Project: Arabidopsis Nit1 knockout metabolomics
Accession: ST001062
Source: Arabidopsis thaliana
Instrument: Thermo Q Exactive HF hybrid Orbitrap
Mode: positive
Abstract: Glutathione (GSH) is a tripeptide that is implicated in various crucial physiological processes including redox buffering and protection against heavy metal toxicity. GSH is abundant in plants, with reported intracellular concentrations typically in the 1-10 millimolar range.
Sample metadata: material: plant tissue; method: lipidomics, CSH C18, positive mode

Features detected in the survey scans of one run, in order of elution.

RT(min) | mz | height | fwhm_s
12.14 | 536.4342 | 5.1e5 | 2
12.16 | 214.0993 | 1.5e6 | 11
12.16 | 996.9484 | 1.1e6 | 2
12.16 | 543.4928 | 2.7e5 | 3
12.17 | 970.9326 | 2.6e6 | 2
12.17 | 613.5713 | 5.4e5 | 2
12.19 | 130.1642 | 3.0e5 | 7
12.20 | 214.1021 | 1.6e6 | 38
12.20 | 130.1616 | 6.6e5 | 2
12.24 | 998.9635 | 1.4e6 | 3
12.24 | 214.0675 | 2.9e5 | 5
12.24 | 214.0344 | 4.2e5 | 7
12.27 | 397.3834 | 3.5e5 | 2
12.27 | 130.0501 | 3.4e5 | 29
12.28 | 338.3421 | 8.2e5 | 50
12.28 | 532.4400 | 7.7e5 | 33
12.28 | 214.1449 | 3.8e5 | 17
12.28 | 515.4134 | 2.7e5 | 2
12.29 | 1026.9955 | 5.3e5 | 2
12.30 | 211.1939 | 1.3e6 | 34
12.30 | 225.2095 | 9.6e5 | 35
12.31 | 214.0803 | 1.9e6 | 33
12.31 | 279.1453 | 8.0e5 | 27
12.32 | 367.3364 | 9.7e5 | 2
12.32 | 214.0318 | 4.2e5 | 9
12.32 | 279.1362 | 3.3e5 | 16
12.32 | 180.1598 | 3.0e5 | 4
12.33 | 214.0700 | 3.5e5 | 6
12.33 | 130.1658 | 3.1e5 | 1
12.36 | 659.6346 | 3.5e6 | 2
12.36 | 1115.0845 | 1.7e6 | 3
12.36 | 1129.0985 | 4.4e5 | 2
12.36 | 175.1485 | 3.3e5 | 2
12.37 | 214.1478 | 4.6e5 | 2
12.38 | 283.2748 | 6.0e5 | 41
12.39 | 227.2067 | 3.5e5 | 21
12.41 | 191.0706 | 2.9e6 | 4
12.41 | 167.0341 | 1.1e6 | 18
12.41 | 492.4053 | 1.1e6 | 34
12.41 | 218.0847 | 3.0e5 | 4
12.41 | 159.0113 | 2.0e6 | 26
12.41 | 393.2909 | 8.7e5 | 48
12.41 | 419.3161 | 4.3e5 | 19
12.42 | 368.2706 | 3.2e5 | 28
12.43 | 149.0306 | 5.3e5 | 10
12.43 | 151.0276 | 5.0e5 | 38
12.43 | 135.0840 | 4.8e5 | 32
12.43 | 464.3738 | 3.2e5 | 14
12.43 | 210.3144 | 2.8e5 | 2
12.44 | 130.1615 | 8.1e5 | 8
12.44 | 214.0333 | 4.1e5 | 12
12.45 | 142.0042 | 3.7e5 | 29
12.45 | 130.1535 | 3.6e5 | 5
12.45 | 214.9550 | 3.6e5 | 6
12.45 | 213.2303 | 3.5e5 | 6
12.46 | 214.9519 | 3.0e5 | 4
12.46 | 213.2331 | 3.0e5 | 4
12.46 | 279.1827 | 3.6e5 | 34
12.47 | 279.1739 | 8.9e5 | 20
12.47 | 338.2332 | 6.8e5 | 42
12.48 | 210.3160 | 2.7e5 | 3
12.50 | 265.1440 | 5.9e5 | 28
12.50 | 130.1535 | 3.3e5 | 7
12.51 | 121.0286 | 5.2e5 | 24
12.51 | 435.3224 | 4.8e5 | 19
12.51 | 214.0709 | 4.4e5 | 10
12.51 | 254.8242 | 2.7e5 | 11
12.52 | 380.2800 | 1.9e6 | 42
12.52 | 214.1021 | 1.7e6 | 21
12.53 | 213.1913 | 4.3e5 | 35
12.54 | 121.0286 | 5.2e5 | 10
12.54 | 214.0742 | 8.8e5 | 65
12.54 | 149.0308 | 5.7e5 | 12
12.54 | 279.1362 | 3.4e5 | 5
12.55 | 214.1454 | 3.9e5 | 5
12.56 | 236.0721 | 3.5e6 | 22
12.56 | 206.0896 | 2.8e6 | 58
12.56 | 352.2488 | 1.1e6 | 41
12.56 | 301.1951 | 3.5e5 | 10
12.56 | 256.1366 | 2.7e5 | 5
12.58 | 130.1615 | 8.9e5 | 5
12.58 | 369.3521 | 4.5e5 | 2
12.58 | 210.0844 | 3.8e5 | 4
12.58 | 239.2251 | 3.1e5 | 22
12.58 | 243.0197 | 2.7e5 | 5
12.59 | 663.4545 | 3.0e5 | 3
12.61 | 130.1648 | 4.2e5 | 13
12.61 | 135.0840 | 4.3e5 | 9
12.61 | 371.2408 | 3.8e5 | 19
12.62 | 149.0163 | 5.0e5 | 3
12.63 | 229.1094 | 6.0e5 | 20
12.63 | 214.1480 | 4.0e5 | 12
12.64 | 277.9109 | 5.4e5 | 19
12.64 | 342.1919 | 3.3e5 | 15
12.65 | 323.1970 | 1.1e6 | 28
12.65 | 279.1414 | 9.2e5 | 58
12.65 | 130.1535 | 3.8e5 | 5
12.65 | 359.1002 | 2.9e5 | 9
12.67 | 132.1385 | 1.0e6 | 62
12.67 | 256.8210 | 3.6e5 | 14
